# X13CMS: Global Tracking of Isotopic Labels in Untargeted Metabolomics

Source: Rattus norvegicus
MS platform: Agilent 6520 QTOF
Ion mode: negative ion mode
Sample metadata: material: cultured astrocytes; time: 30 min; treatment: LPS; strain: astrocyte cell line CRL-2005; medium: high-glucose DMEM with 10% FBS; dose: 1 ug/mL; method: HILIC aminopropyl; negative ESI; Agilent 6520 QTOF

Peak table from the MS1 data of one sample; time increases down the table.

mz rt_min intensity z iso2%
700.021 17.28 2.6e3 - -
1273.969 17.28 2.3e3 - -
1307.474 17.28 2.3e3 - -
125.010 17.29 4.9e3 - -
535.022 17.29 3.5e3 - -
1434.953 17.29 2.4e3 - -
181.965 17.31 6.5e3 - -
744.000 17.31 4.5e3 - -
756.989 17.31 2.9e3 - -
345.973 17.31 2.5e3 - -
1389.967 17.31 2.4e3 - -
897.486 17.32 3.7e3 - -
1054.985 17.32 3.0e3 - -
1271.970 17.32 2.8e3 - -
1307.962 17.32 2.7e3 - -
1022.002 17.32 2.6e3 1 -
1510.962 17.32 2.6e3 - -
1242.446 17.32 2.5e3 - -
751.996 17.32 2.5e3 - -
846.484 17.32 2.4e3 - -
1136.973 17.32 2.4e3 - -
371.017 17.32 2.4e3 - -
1011.481 17.32 2.4e3 - -
1341.955 17.32 2.3e3 - -
1019.992 17.34 8.1e3 - -
858.030 17.34 3.6e3 - -
1020.492 17.34 3.4e3 - -
1215.980 17.34 2.4e3 - -
755.993 17.35 8.1e3 - -
509.982 17.35 4.8e3 - -
1445.941 17.35 2.6e3 - -
1295.465 17.35 2.5e3 - -
1218.962 17.35 2.5e3 - -
998.463 17.35 2.4e3 - -
921.988 17.35 2.4e3 - -
1325.958 17.35 2.3e3 - -
979.978 17.37 3.6e3 - -
1393.929 17.37 3.0e3 - -
1376.954 17.37 2.9e3 - -
1142.487 17.39 2.9e3 - -
757.981 17.39 2.7e3 - -
1044.978 17.39 2.7e3 - -
1435.938 17.39 2.6e3 - -
1201.952 17.39 2.4e3 1 -
591.980 17.40 4.7e3 - -
1253.979 17.40 4.2e3 - -
1294.975 17.40 3.9e3 - -
940.011 17.40 2.8e3 - -
991.500 17.40 2.6e3 - -
721.979 17.40 2.5e3 - -
427.980 17.42 4.0e3 - -
785.995 17.42 3.6e3 - -
1359.964 17.42 2.8e3 - -
1284.955 17.42 2.7e3 - -
1375.962 17.42 2.7e3 - -
839.981 17.42 2.7e3 - -
972.960 17.42 2.5e3 - -
1433.948 17.42 2.5e3 - -
702.987 17.42 2.5e3 - -
1090.483 17.43 3.2e3 - -
774.490 17.43 2.7e3 - -
1212.979 17.45 3.9e3 - -
1130.470 17.45 2.5e3 1 -
1324.438 17.45 2.5e3 - -
1476.932 17.45 2.4e3 - -
1216.953 17.45 2.4e3 - -
1348.961 17.45 2.4e3 - -
1201.456 17.45 2.3e3 - -
1335.976 17.46 3.5e3 - -
1499.956 17.46 2.7e3 - -
1511.943 17.46 2.4e3 - -
1184.976 17.48 3.5e3 - -
1125.994 17.48 2.7e3 - -
1189.959 17.48 2.6e3 - -
726.938 17.48 2.6e3 - -
1258.948 17.48 2.4e3 - -
1470.945 17.48 2.3e3 - -
895.987 17.50 7.8e3 1 -
856.483 17.51 3.7e3 - -
1031.994 17.51 3.7e3 - -
1007.469 17.51 3.0e3 - -
1452.949 17.51 2.8e3 - -
1048.470 17.51 2.7e3 - -
815.967 17.51 2.7e3 - -
1424.923 17.51 2.2e3 - -
967.984 17.53 4.3e3 - -
1240.961 17.53 4.2e3 - -
1129.984 17.53 3.7e3 1 -
1252.977 17.53 3.4e3 - -
890.946 17.53 3.0e3 - -
833.967 17.53 2.8e3 - -
774.479 17.53 2.8e3 - -
1365.938 17.53 2.7e3 - -
1440.940 17.53 2.6e3 - -
281.247 17.53 2.6e3 - -
938.484 17.54 3.5e3 - -
776.026 17.54 3.3e3 - -
1528.937 17.54 2.3e3 - -
836.061 17.54 2.3e3 - -
1008.474 17.56 3.3e3 2 -
1020.481 17.56 3.3e3 - -
1107.967 17.56 2.8e3 - -
1446.942 17.56 2.7e3 - -
972.941 17.56 2.6e3 - -
1143.962 17.56 2.6e3 - -
1359.943 17.56 2.3e3 - -
1212.473 17.56 2.3e3 - -
1296.952 17.56 2.3e3 - -
813.985 17.57 7.1e3 - -
694.023 17.57 4.6e3 - -
1324.943 17.57 3.4e3 - -
1405.945 17.57 3.3e3 - -
1117.954 17.57 3.2e3 - -
888.931 17.57 3.0e3 - -
1199.955 17.57 2.9e3 - -
1487.940 17.57 2.5e3 - -
1207.973 17.57 2.5e3 - -
1382.941 17.57 2.5e3 - -
941.951 17.57 2.3e3 - -
1171.978 17.59 4.3e3 - -
937.491 17.59 4.1e3 - -
881.012 17.59 3.8e3 - -
943.998 17.59 3.7e3 - -
967.478 17.59 3.2e3 - -
1235.968 17.59 2.8e3 1 -
1341.919 17.59 2.5e3 - -
1452.929 17.59 2.5e3 - -
1458.934 17.59 2.4e3 - -
1089.973 17.60 4.9e3 1 -
1088.976 17.60 4.5e3 - -
1282.958 17.60 3.8e3 - -
1170.973 17.60 3.7e3 - -
1352.924 17.60 3.1e3 1 -
762.959 17.60 2.9e3 - -
1119.943 17.60 2.8e3 - -
915.965 17.60 2.8e3 - -
1370.939 17.60 2.7e3 - -
1277.957 17.60 2.7e3 - -
1416.944 17.60 2.5e3 - -
1318.956 17.60 2.2e3 - -
883.976 17.62 5.8e3 - -
924.968 17.62 5.3e3 - -
1047.982 17.62 4.5e3 - -
1323.953 17.62 3.9e3 - -
803.976 17.62 3.3e3 - -
1172.958 17.62 3.0e3 - -
1269.945 17.62 2.8e3 - -
744.996 17.62 2.6e3 - -
1146.935 17.62 2.5e3 - -
192.066 17.62 2.4e3 - -
1383.914 17.62 2.3e3 - -
1159.947 17.64 4.6e3 1 -
890.928 17.64 4.0e3 - -
1049.483 17.64 3.4e3 - -
1322.972 17.64 3.4e3 - -
701.015 17.64 3.2e3 - -
1394.926 17.64 3.0e3 - -
1406.946 17.64 2.9e3 - -
1310.932 17.64 2.5e3 - -
1195.970 17.64 2.5e3 - -
1447.923 17.64 2.3e3 - -
925.962 17.65 6.0e3 - -
814.984 17.65 5.4e3 - -
965.981 17.65 5.1e3 - -
855.488 17.65 4.4e3 - -
896.489 17.65 4.0e3 - -
1206.978 17.65 3.5e3 - -
776.007 17.65 3.3e3 - -
644.919 17.65 3.2e3 - -
1271.931 17.65 3.1e3 1 -
1189.943 17.65 2.8e3 - -
1363.946 17.65 2.7e3 - -
1342.924 17.65 2.5e3 - -
1023.950 17.65 2.4e3 - -
1007.966 17.67 5.6e3 - -
801.964 17.67 5.6e3 - -
1006.972 17.67 4.8e3 - -
926.476 17.67 3.5e3 - -
1347.948 17.67 3.0e3 1 -
925.468 17.67 2.9e3 - -
1301.912 17.67 2.7e3 - -
1295.939 17.67 2.5e3 - -
1499.927 17.67 2.3e3 - -
1351.944 17.67 2.3e3 - -
1440.924 17.67 2.3e3 - -
884.964 17.68 6.1e3 - -
731.980 17.68 4.1e3 - -
1200.943 17.68 3.8e3 - -
966.468 17.68 3.4e3 2 -
1283.943 17.68 3.1e3 - -
1375.937 17.68 2.6e3 - -
1160.449 17.68 2.6e3 2 -
961.503 17.68 2.5e3 - -
1102.478 17.68 2.5e3 - -
1077.949 17.70 5.6e3 - -
1158.959 17.70 5.2e3 - -
694.008 17.70 4.5e3 - -
1242.960 17.70 4.4e3 - -
1035.947 17.70 3.7e3 - -
1136.928 17.70 3.2e3 - -
